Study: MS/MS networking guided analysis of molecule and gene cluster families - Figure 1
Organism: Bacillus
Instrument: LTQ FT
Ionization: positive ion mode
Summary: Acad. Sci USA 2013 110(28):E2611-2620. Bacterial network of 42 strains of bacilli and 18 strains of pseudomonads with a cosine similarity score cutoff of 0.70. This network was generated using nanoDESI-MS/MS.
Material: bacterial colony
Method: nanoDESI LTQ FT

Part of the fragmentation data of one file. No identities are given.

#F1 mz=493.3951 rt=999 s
strong (>30%): 140.101 474.520 475.521 476.566
medium (5-30%): 253.316 347.327 348.295 427.895 436.528 449.089 450.205
weak (<5%): 199.239 245.274 279.041 310.270 338.328 417.967 429.857

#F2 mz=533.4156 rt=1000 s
strong (>30%): 514.482 515.469 516.532
medium (5-30%): 415.298 416.278 420.335 472.517 473.504 486.537 487.518 488.441 489.461 496.461 497.451
weak (<5%): 404.321 418.454 461.456 474.467

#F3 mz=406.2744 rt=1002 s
strong (>30%): 288.196
medium (5-30%): 289.244 294.264 387.290 388.243 389.241
weak (<5%): 278.305 304.250 332.293

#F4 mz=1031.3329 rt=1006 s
strong (>30%): 463.357 707.508 786.443 787.510 917.684 1012.723
medium (5-30%): 391.369 527.358 594.356 693.508 708.541 714.568 800.549 918.606 958.672 1002.647 1011.960 1013.710

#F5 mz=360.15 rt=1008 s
strong (>30%): 269.235 271.159 341.337 342.274 343.348 344.202
medium (5-30%): 175.127 198.222 228.276 242.163 243.182 244.282 245.232 263.065 315.220 316.268 324.393 325.312

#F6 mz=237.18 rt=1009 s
strong (>30%): 118.133 162.108 166.099 218.133
medium (5-30%): 110.147 138.058 140.131 163.117 165.158 167.096 190.138 191.166 192.113 192.994 208.227 209.166 219.139 220.183

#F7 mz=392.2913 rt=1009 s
strong (>30%): 149.157 192.081 227.189 259.247 267.277 277.223 279.318 298.020 349.422 355.356 372.266
medium (5-30%): 183.031 203.188 245.213 297.048 329.371 333.189 373.196

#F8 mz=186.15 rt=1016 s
strong (>30%): 167.137 169.113
medium (5-30%): 125.092 139.113 149.153
weak (<5%): 121.143

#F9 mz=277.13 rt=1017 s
strong (>30%): 203.095 230.794
medium (5-30%): 157.025 235.183 259.159
weak (<5%): 229.973 258.203

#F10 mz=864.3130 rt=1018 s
strong (>30%): 844.807 846.525 847.471
medium (5-30%): 603.577 642.446 684.420 733.313 749.157 762.508 763.437 773.357 778.731 801.692 818.652 819.484 820.307 821.486 845.549

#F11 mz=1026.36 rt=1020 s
strong (>30%): 1007.062 1007.741 1008.383 1009.229
medium (5-30%): 520.931 554.306 783.524 809.318 895.664 896.755 965.678 979.825 980.832 981.551 982.397 983.547 997.590 1009.999
